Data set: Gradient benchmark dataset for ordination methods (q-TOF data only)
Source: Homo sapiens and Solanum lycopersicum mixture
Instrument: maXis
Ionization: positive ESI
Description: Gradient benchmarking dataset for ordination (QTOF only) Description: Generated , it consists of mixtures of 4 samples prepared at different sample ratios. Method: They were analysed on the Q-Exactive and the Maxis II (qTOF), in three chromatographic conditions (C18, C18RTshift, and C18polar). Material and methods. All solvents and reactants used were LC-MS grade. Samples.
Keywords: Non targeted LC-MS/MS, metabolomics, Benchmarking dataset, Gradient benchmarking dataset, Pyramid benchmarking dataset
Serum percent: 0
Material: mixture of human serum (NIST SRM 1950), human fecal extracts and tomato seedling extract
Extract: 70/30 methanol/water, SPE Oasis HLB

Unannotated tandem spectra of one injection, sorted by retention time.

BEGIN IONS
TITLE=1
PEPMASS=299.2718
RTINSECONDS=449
253.2542 17
245.2258 19
235.2452 16
183.1743 18
175.1496 17
161.1323 22
147.1171 23
141.1266 61
135.1169 19
133.1014 35
123.1165 83
121.1011 20
119.0859 37
110.1048 14
109.1005 91
107.0857 81
105.0689 46
97.1014 18
95.0850 100
93.0702 21
91.0537 31
81.0685 38
END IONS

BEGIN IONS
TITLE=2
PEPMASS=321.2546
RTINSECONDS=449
185.1353 31
173.1353 27
171.1165 33
161.1342 27
159.1181 45
147.1169 61
145.1006 79
143.0857 40
133.0995 49
131.0858 50
129.0691 55
121.1002 55
119.0852 45
117.0688 26
113.0600 100
109.1007 30
107.0838 35
105.0702 74
95.0839 40
95.0486 53
93.0680 23
91.0546 25
END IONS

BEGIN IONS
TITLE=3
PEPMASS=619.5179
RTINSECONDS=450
540.0084 3
477.9922 1
323.2477 2
322.2444 20
321.2411 100
END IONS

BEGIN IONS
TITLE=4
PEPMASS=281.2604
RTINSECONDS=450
175.1508 16
163.1481 16
161.1336 12
147.1184 24
137.1324 13
135.1146 21
134.1039 11
133.1001 49
123.1160 50
121.1004 30
119.0849 62
110.1047 12
109.1006 95
107.0849 73
105.0690 100
95.0848 86
95.0650 13
93.0703 27
91.0528 74
81.0681 38
79.0502 17
77.0405 11
END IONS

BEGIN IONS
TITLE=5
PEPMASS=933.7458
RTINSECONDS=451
638.4615 1
637.4631 8
636.4613 36
635.4575 100
374.2307 3
373.2282 14
356.2207 4
355.2172 24
337.2072 4
END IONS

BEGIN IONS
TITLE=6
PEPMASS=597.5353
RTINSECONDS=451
300.2628 19
299.2593 100
282.2528 4
281.2482 21
264.2416 4
263.2383 18
254.2571 4
253.2536 23
246.2302 3
245.2266 15
235.2424 5
193.1588 4
179.1432 3
165.1283 4
161.1330 3
141.1272 29
133.1013 3
123.1163 7
111.1159 5
109.1005 5
107.0857 4
95.0849 3
END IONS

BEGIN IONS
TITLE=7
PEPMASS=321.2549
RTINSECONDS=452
305.2862 22
287.2756 12
191.1785 11
175.1485 15
165.0932 13
163.1482 13
161.1340 21
149.1309 30
147.1172 30
135.1152 41
133.1020 47
123.1176 15
121.1007 53
119.0852 41
109.1002 78
107.0853 64
105.0701 64
95.0857 100
93.0679 44
91.0534 34
81.0686 16
79.0543 19
END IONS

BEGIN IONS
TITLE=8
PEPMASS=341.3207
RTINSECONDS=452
191.1809 11
189.1640 10
175.1483 24
161.1325 28
149.1320 22
147.1163 38
136.1200 11
135.1171 80
133.1012 49
123.1159 18
122.1038 14
121.1005 100
119.0849 41
109.1006 67
107.0849 66
105.0697 60
97.1013 9
95.0851 90
93.0695 73
91.0535 55
81.0696 19
79.0536 12
END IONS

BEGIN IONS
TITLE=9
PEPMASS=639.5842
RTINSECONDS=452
323.2948 16
305.2849 7
300.2628 21
299.2590 100
287.2746 13
281.2487 23
263.2374 23
253.2533 32
245.2281 22
175.1483 9
161.1327 8
149.1323 9
147.1162 9
141.1270 37
135.1167 14
133.1009 9
123.1165 15
121.1010 12
111.1165 6
109.1009 13
107.0857 7
95.0844 10
END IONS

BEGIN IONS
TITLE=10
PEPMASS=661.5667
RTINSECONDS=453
364.2899 3
363.2881 15
323.2463 2
322.2445 19
321.2411 100
END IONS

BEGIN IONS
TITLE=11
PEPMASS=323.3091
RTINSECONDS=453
305.2838 12
287.2732 15
161.1328 13
149.1322 21
147.1163 24
137.1324 13
135.1162 46
133.1011 41
123.1169 17
121.1007 68
119.0856 34
113.0588 14
111.0793 10
109.1002 73
107.0853 56
105.0696 54
97.1000 11
95.0854 100
93.0699 61
91.0533 44
81.0695 18
79.0533 13
END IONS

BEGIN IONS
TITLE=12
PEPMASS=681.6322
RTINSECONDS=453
324.2993 21
323.2957 100
305.2851 40
288.2777 13
287.2748 59
205.1958 21
191.1800 19
189.1642 13
175.1488 22
163.1483 11
161.1330 20
149.1327 23
147.1171 20
135.1166 45
133.1010 20
123.1167 19
121.1007 46
119.0850 11
109.1008 30
107.0850 16
95.0851 30
93.0692 10
END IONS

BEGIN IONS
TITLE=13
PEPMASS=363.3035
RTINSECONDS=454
339.2156 20
325.2027 14
323.2282 21
322.2119 53
321.2131 100
321.1820 29
304.2043 22
303.1960 17
229.1093 17
190.1302 23
187.1407 17
181.1267 41
179.1307 14
178.1302 24
173.0470 16
172.1330 16
169.1122 15
161.1088 20
160.1253 21
153.1110 28
98.9757 37
95.0867 32
END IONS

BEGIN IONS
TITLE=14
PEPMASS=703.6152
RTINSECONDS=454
365.2948 2
364.2914 23
363.2881 100
361.2825 2
360.7821 7
360.2802 12
199.1363 3
190.1312 2
END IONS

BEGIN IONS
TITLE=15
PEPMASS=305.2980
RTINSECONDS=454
287.2734 32
205.1943 16
191.1814 17
189.1635 15
177.1649 17
175.1483 25
161.1307 23
149.1341 30
147.1193 52
135.1164 82
133.1010 73
123.1167 20
121.1012 100
119.0861 58
109.1008 69
107.0843 65
105.0700 93
97.0658 18
95.0851 85
93.0697 65
91.0544 90
81.0684 15
END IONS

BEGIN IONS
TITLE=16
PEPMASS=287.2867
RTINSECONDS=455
245.2262 17
205.1947 40
191.1796 45
189.1613 21
175.1497 55
162.1384 17
161.1326 53
149.1325 46
147.1171 76
145.0999 11
135.1162 79
133.1010 100
123.1135 17
122.1037 15
121.1005 97
119.0862 61
109.1010 37
107.0849 51
105.0699 88
95.0853 50
93.0687 85
91.0543 54
END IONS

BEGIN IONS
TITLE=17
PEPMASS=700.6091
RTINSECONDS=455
364.2925 10
363.2884 100
361.2807 1
360.7821 7
360.2804 16
359.2574 2
321.2115 1
199.1364 5
190.1295 4
END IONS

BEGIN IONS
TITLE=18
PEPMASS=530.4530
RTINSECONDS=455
412.2830 6
379.2526 10
361.2827 11
361.2426 6
360.7840 11
360.2808 34
339.2195 4
323.2211 11
322.2209 10
321.2117 54
303.2017 5
208.1375 4
199.1362 64
190.1313 100
187.1337 6
181.1236 39
178.1301 7
169.1243 10
161.1389 5
116.9855 11
109.1032 9
98.9729 17
END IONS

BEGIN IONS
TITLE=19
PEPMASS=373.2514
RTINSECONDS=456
331.9569 7
321.2127 6
320.2263 6
313.2047 7
291.2335 25
277.0815 7
253.1712 6
215.1773 8
215.0245 6
199.0027 7
187.0076 6
183.0331 6
157.0154 6
149.1322 7
147.9912 6
135.1125 7
135.0823 6
125.0190 19
123.1163 6
113.0597 100
102.0538 8
95.0474 23
END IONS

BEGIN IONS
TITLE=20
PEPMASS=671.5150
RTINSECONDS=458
375.2433 2
374.2393 22
373.2365 100
322.2468 2
321.2399 17
291.2284 1
125.0208 3
END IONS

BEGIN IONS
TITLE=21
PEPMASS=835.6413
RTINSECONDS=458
541.2946 5
538.2858 3
537.3131 3
536.2714 4
491.2166 4
487.3452 5
487.2767 3
486.3663 26
485.3637 100
484.3539 45
483.3533 4
480.2553 4
479.2461 3
455.3472 3
374.2420 9
373.2354 34
355.2223 8
243.2148 3
229.0457 5
184.0715 5
125.0202 5
93.0695 3
END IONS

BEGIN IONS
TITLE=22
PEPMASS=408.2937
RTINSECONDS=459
390.2655 21
373.2564 15
372.2560 15
278.1485 9
274.1436 7
260.1255 7
250.1086 14
236.0921 9
232.0961 8
222.0792 8
219.2127 7
218.0752 8
204.0715 8
180.0284 19
154.0485 26
152.0343 100
137.0479 6
136.0388 81
135.1158 8
134.0234 10
121.1010 12
110.0612 15
END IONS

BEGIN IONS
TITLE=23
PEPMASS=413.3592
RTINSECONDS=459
396.2940 3
355.2164 5
231.1451 4
203.1089 12
191.1076 33
189.0905 7
188.0875 3
187.0797 3
178.0941 16
177.0912 100
177.0531 3
175.1113 6
173.1305 4
171.0800 4
165.0932 7
162.0650 3
159.0804 4
151.0749 24
149.1356 3
149.0956 4
136.0855 3
95.0850 7
END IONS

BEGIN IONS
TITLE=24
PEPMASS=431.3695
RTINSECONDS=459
355.2177 8
337.2037 3
269.2024 3
265.0637 4
245.0553 4
231.1393 8
217.1228 5
215.1817 5
205.1258 4
204.1055 4
203.1089 19
191.1038 15
189.0918 5
189.0066 4
188.0865 4
177.0943 24
165.0915 13
159.0845 4
152.0815 7
151.0754 100
123.0857 3
95.0870 4
END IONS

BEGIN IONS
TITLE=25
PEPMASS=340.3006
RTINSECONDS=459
299.2769 18
298.2761 94
281.2670 18
280.2657 100
263.2351 10
172.1370 15
161.1332 8
155.1263 9
154.1223 32
147.1160 19
142.1581 30
137.0985 12
135.1172 14
133.1010 11
121.1011 13
109.1000 17
107.0859 9
105.0697 8
97.0977 11
95.0863 18
91.0526 9
81.0691 9
END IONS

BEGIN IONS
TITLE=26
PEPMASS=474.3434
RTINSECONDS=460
197.0650 10
196.0609 100
179.0532 4
178.0507 51
165.0907 1
161.0427 1
160.0393 13
153.0414 4
135.0294 1
134.0585 6
132.0436 4
END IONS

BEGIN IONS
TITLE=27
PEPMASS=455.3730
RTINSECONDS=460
437.3355 26
235.1741 57
219.1729 40
201.1629 100
191.1786 56
191.1421 26
189.1630 91
189.1286 35
178.0504 59
177.1615 55
175.1479 82
175.1111 29
173.1308 30
165.0905 32
161.0972 39
159.1206 30
147.1159 47
135.1201 48
123.1153 31
121.0999 53
109.0977 40
95.0846 45
END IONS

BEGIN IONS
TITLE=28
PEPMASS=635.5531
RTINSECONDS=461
622.0158 2
575.3310 2
424.2975 2
423.2897 3
373.2360 4
355.2177 4
339.2871 3
339.2189 2
339.1376 2
338.2780 9
338.2009 2
337.2706 46
323.2408 2
322.2443 22
321.2409 100
299.0952 3
297.0746 2
287.1665 2
261.1036 2
231.0904 3
153.0517 3
143.0174 2
END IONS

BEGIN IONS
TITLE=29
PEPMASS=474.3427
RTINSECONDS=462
197.0643 9
196.0608 100
179.0535 6
178.0504 56
160.0394 12
153.0422 5
134.0599 7
132.0452 4
END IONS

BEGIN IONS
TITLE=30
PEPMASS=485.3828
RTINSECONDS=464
483.3484 4
482.3448 3
342.3157 2
322.2792 22
321.2776 100
318.3168 2
316.3043 6
264.2737 3
187.0707 6
186.0731 3
163.1519 2
END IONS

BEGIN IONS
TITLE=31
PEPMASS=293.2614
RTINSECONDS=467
187.1512 8
173.1332 15
163.1452 7
159.1140 14
149.0934 12
147.1178 15
145.1010 27
135.1180 25
133.1008 13
131.0853 24
121.1007 20
119.0866 10
117.0691 10
109.1012 57
107.0859 32
105.0690 19
97.0998 8
95.0846 100
94.0701 7
93.0705 30
91.0530 15
81.0692 29
END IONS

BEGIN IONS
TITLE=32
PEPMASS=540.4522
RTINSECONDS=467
422.4028 1
391.2863 1
366.3376 5
341.3272 23
341.2265 2
340.3225 100
300.2920 2
289.2417 1
285.2701 2
284.2671 8
283.2642 48
256.2631 2
203.1867 2
184.0730 4
159.1091 1
128.1025 1
124.1172 2
123.1163 12
119.0848 1
104.1052 3
103.0946 2
102.0905 14
END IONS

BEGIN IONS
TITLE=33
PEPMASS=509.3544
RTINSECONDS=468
313.2309 2
287.0799 3
286.0822 2
285.0783 28
259.0740 3
247.0509 4
246.0514 11
245.0488 100
206.1264 12
205.1239 36
191.1487 2
190.0975 2
187.1104 7
184.0754 3
173.0918 2
167.0958 2
166.0934 6
165.0915 63
140.9900 2
137.0941 3
136.0844 2
109.0981 3
END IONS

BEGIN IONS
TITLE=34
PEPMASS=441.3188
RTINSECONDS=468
315.2023 13
289.2119 14
245.1867 14
227.1781 29
219.1754 19
201.1657 37
178.1657 18
178.0884 15
173.1279 16
165.0916 100
163.1105 18
159.1145 31
149.1305 26
149.0958 32
145.0984 17
135.1181 49
133.0990 15
121.1020 34
119.0851 24
109.1007 14
98.9714 13
95.0866 22
END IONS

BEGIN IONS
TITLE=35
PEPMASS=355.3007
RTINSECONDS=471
259.2433 22
189.1630 12
175.1494 12
163.1478 23
161.1348 26
149.1335 12
147.1176 48
135.1176 60
133.1013 52
123.1171 15
122.1036 12
121.1022 93
119.0856 42
109.1012 61
107.0855 45
105.0695 35
96.0878 14
95.0849 100
93.0690 61
91.0533 54
81.0686 21
79.0535 12
END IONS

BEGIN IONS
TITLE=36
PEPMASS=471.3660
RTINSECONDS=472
469.3193 10
407.1044 5
356.3349 13
322.2807 23
321.2784 100
243.0492 4
213.0809 9
196.0629 18
191.0718 6
178.0477 18
173.0573 14
164.1543 4
160.0402 7
152.0779 7
151.0720 6
149.0615 5
127.1113 5
100.0769 13
END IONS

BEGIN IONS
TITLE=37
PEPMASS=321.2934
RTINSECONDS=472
161.1333 16
149.1330 14
147.1188 25
145.1019 22
135.1166 20
133.1003 30
131.0849 43
121.1017 36
119.0854 43
117.0688 16
113.0589 34
109.1014 49
107.0855 59
105.0686 62
97.0654 16
95.0851 100
95.0486 22
93.0693 52
91.0533 59
87.0445 13
81.0677 18
79.0534 19
END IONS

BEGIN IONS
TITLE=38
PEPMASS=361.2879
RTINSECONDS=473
344.2197 25
335.2249 49
279.2700 27
189.1205 26
177.1618 32
166.1245 25
152.0316 24
145.1001 29
134.9958 61
121.1022 60
120.9782 24
110.1051 28
102.9722 46
98.9743 100
98.1049 26
95.0829 38
END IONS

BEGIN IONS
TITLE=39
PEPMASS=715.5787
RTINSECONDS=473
397.2094 2
396.2173 1
395.2102 5
393.2076 3
379.2758 3
378.2710 23
377.2681 100
376.3187 2
375.2514 7
363.2774 2
362.2752 16
361.2722 59
358.2603 2
321.2816 3
263.2426 1
END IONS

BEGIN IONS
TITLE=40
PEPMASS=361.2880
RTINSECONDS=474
359.2036 13
337.2352 17
336.2338 23
335.2209 15
279.2707 12
251.1301 11
198.1352 13
189.1233 13
189.1035 13
186.1283 11
176.0438 11
168.1158 16
163.1087 11
159.1175 13
153.0082 25
134.9965 24
116.9854 21
109.1002 25
107.0604 11
102.9637 13
98.9745 100
95.0820 13
END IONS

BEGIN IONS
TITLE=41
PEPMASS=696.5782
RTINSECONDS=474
378.2420 2
377.2381 8
362.2759 8
361.2729 98
360.2634 2
359.7684 3
359.2680 13
358.7671 47
358.2653 100
321.2814 1
207.1333 3
199.1307 1
198.1283 30
189.1229 13
98.9752 1
END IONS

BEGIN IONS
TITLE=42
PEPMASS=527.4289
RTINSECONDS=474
378.2408 8
377.2388 32
359.2677 7
358.7663 24
358.2650 57
335.2295 6
321.2827 4
232.0630 4
210.1382 3
207.1360 4
199.1325 4
198.1284 100
190.1257 3
189.1223 88
177.1253 3
153.0094 3
149.1351 3
135.1198 2
134.9969 6
116.9871 9
109.1023 3
98.9752 17
END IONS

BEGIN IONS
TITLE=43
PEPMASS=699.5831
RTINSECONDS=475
377.2378 2
363.2795 3
362.2754 22
361.2720 100
360.2630 1
359.2664 6
358.7659 16
358.2642 27
198.1286 10
189.1222 5
END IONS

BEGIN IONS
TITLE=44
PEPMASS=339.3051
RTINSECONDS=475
187.1500 19
173.1298 25
163.1463 21
161.1323 33
159.1169 26
149.1313 29
147.1180 45
145.1012 56
135.1179 55
133.1014 48
131.0836 42
121.1006 71
119.0850 57
117.0698 29
113.0589 43
109.1006 76
107.0860 62
105.0697 56
95.0847 100
93.0694 56
91.0538 33
81.0685 25
END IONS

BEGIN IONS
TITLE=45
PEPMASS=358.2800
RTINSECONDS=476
335.2274 23
321.2779 17
279.2683 7
198.1282 30
189.1244 35
161.1366 11
159.1099 7
153.0054 10
149.1342 11
147.1183 8
135.1166 12
134.9963 27
123.1171 15
121.1014 18
116.9859 32
113.0605 7
111.1163 7
109.1005 16
98.9756 100
95.0843 23
93.0708 6
91.0544 13
END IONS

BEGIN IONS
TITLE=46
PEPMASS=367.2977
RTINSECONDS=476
337.2059 51
241.0382 21
203.0243 28
198.1267 29
195.0697 21
189.1230 22
183.0322 40
173.0091 22
169.0106 41
167.0220 100
161.0094 22
160.9914 21
157.0191 39
153.0228 23
149.0123 91
147.1172 22
131.0027 59
109.1039 26
98.9748 77
95.0857 35
93.0704 24
91.0540 30
END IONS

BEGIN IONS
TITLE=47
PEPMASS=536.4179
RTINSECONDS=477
396.2154 22
395.2072 40
393.2122 38
378.2439 19
377.2392 53
358.2610 32
337.2089 22
321.2787 39
263.2385 24
255.0513 18
198.1279 100
195.0667 17
191.0228 23
189.1235 80
184.0755 19
167.0208 20
149.0133 19
145.0874 39
135.1179 22
104.1072 17
98.9752 23
95.0862 22
END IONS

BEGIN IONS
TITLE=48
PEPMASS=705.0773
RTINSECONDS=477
397.2079 7
396.2158 7
395.2117 20
393.2081 20
378.2426 6
377.2369 22
368.2868 22
367.2835 99
366.2617 10
365.2572 8
364.2957 7
363.2842 21
362.2776 26
361.2744 43
359.2664 7
358.7658 43
358.2652 100
321.2802 25
263.2405 6
198.1287 48
189.1233 33
123.1171 5
END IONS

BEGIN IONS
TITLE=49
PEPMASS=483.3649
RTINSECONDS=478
481.3738 36
481.2380 8
480.3160 13
320.2673 34
319.2660 100
290.1511 8
265.0500 10
220.0585 13
187.0783 14
161.1073 10
155.9497 8
147.0919 8
121.0840 8
109.0986 10
END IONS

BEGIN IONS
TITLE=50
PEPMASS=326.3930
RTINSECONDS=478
187.2256 15
186.2210 100
184.2064 11
148.1238 4
105.0736 5
END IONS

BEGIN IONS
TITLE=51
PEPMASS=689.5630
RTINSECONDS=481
687.5179 2
411.2441 2
382.2971 1
380.1815 1
379.2711 5
378.2682 25
377.2689 100
337.1139 2
336.2587 5
335.2577 48
335.2088 3
333.2463 2
333.2078 2
332.2387 1
282.2845 2
282.1448 1
239.1170 2
219.0643 2
203.1305 2
END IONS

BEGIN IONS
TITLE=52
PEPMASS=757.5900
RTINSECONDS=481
461.2604 5
443.2611 4
427.2856 4
405.2968 4
404.2885 27
403.2834 100
401.2669 5
400.2576 4
399.2532 5
378.2737 32
377.2684 91
358.2820 8
357.2792 26
285.0855 3
275.2039 3
247.1709 6
246.0603 4
245.0487 12
201.1637 7
184.0782 8
165.0886 4
149.1335 3
END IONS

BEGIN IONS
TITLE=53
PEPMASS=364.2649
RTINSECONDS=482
347.2423 4
346.2364 13
320.2630 3
276.1662 3
248.1309 3
220.0966 3
203.1822 4
173.1319 3
164.0371 5
161.1310 3
154.0484 9
147.1191 4
145.1001 5
138.0534 5
137.0412 7
136.0389 100
110.0597 13
109.1022 4
109.0482 3
108.0432 23
107.0853 4
95.0843 4
END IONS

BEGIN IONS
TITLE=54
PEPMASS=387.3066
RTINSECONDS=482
311.1828 3
219.1381 3
206.1236 3
205.1218 24
193.1161 4
192.1089 12
191.1070 100
189.1263 7
178.0894 3
177.0906 23
176.0810 5
175.1085 13
174.1036 3
173.0971 12
163.1098 4
161.0994 3
151.0760 36
149.0942 3
135.0786 7
113.0605 3
107.0868 3
93.0687 4
END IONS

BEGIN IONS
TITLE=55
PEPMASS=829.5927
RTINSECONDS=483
589.2951 2
576.3425 2
574.3284 3
486.2061 2
477.3358 1
475.2733 2
472.2608 1
461.2197 4
429.2927 2
428.2853 14
427.2819 67
426.2752 100
364.2413 2
278.2165 1
277.2127 3
243.1681 2
217.0402 2
184.0739 3
177.0903 1
166.0065 1
151.0771 2
147.1190 2
END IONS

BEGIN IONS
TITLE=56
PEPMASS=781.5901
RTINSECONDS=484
501.1982 9
479.2662 7
461.2538 8
443.2445 6
439.2806 7
428.2868 14
427.2830 46
426.2754 100
426.2210 7
425.2726 5
399.2543 5
379.2633 5
378.2710 29
377.2677 75
376.2559 10
375.2503 32
364.2530 5
357.2825 12
355.2634 10
317.2475 8
277.2181 12
184.0757 11
END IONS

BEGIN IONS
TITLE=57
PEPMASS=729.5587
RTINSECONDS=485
727.4109 1
621.3237 1
387.2506 2
379.2689 1
378.2709 19
377.2672 100
376.2557 23
375.2517 98
374.2481 1
363.3111 2
362.3084 4
337.2046 1
318.2467 2
317.2470 9
END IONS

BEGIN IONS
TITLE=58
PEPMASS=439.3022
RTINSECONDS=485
355.2193 7
339.2116 7
338.2088 34
337.2030 100
320.1981 6
319.1971 16
309.2120 6
299.0619 7
275.1983 14
233.1974 7
209.0793 6
201.1009 6
165.0935 6
161.1303 13
149.1324 13
135.1160 8
134.9959 6
131.0863 7
121.1040 7
119.0850 7
111.0816 17
98.9749 7
END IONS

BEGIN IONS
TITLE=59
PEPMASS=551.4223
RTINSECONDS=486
393.2349 7
374.7639 6
374.2594 17
360.2238 6
355.2145 11
339.2113 5
338.2087 19
337.2720 8
337.2069 100
320.1942 6
319.1958 16
263.2377 9
245.2261 5
243.1458 4
206.1264 6
197.1208 18
175.1492 5
167.0229 15
149.0125 22
131.0021 14
109.1020 5
95.0834 4
END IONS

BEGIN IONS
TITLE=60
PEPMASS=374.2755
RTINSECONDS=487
360.2208 4
356.2196 3
355.2157 6
339.2145 3
338.2077 15
337.2806 2
337.2063 100
320.2049 2
319.1969 24
263.2393 5
245.2280 4
167.0230 12
149.0122 14
133.1019 4
131.0000 12
121.1016 3
119.0860 7
109.0999 4
105.0681 3
98.9751 2
95.0839 4
91.0532 4
END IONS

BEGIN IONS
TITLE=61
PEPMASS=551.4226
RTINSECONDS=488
393.2299 11
374.7643 9
374.2596 20
360.2199 3
355.2161 12
339.2088 4
338.2092 19
337.2746 9
337.2045 100
320.1987 7
319.1948 21
263.2381 16
243.1408 4
223.0524 5
206.1241 5
197.1198 23
167.0212 18
149.0129 22
133.1000 4
131.0009 12
109.1006 5
95.0847 5
END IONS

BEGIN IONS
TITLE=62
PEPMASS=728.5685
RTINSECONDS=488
394.7735 2
394.2372 1
393.2320 5
378.2713 10
377.2674 100
376.2574 3
375.7635 2
375.2597 15
374.7614 39
374.2600 81
355.2177 2
338.2099 4
337.2762 4
337.2064 17
319.1971 3
263.2375 4
243.1451 9
206.1259 7
197.1202 15
167.0240 3
149.0123 2
131.0009 2
END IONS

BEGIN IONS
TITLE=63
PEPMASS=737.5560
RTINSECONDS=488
413.2022 29
412.2106 27
411.2045 70
409.2014 28
379.2767 13
378.2701 17
338.2784 11
337.2744 39
336.1723 20
335.1696 98
334.1654 11
313.0926 17
264.2423 19
263.2379 100
257.0336 20
245.2281 47
243.0184 16
231.0186 11
163.1492 11
149.1326 11
109.1010 14
95.0851 11
END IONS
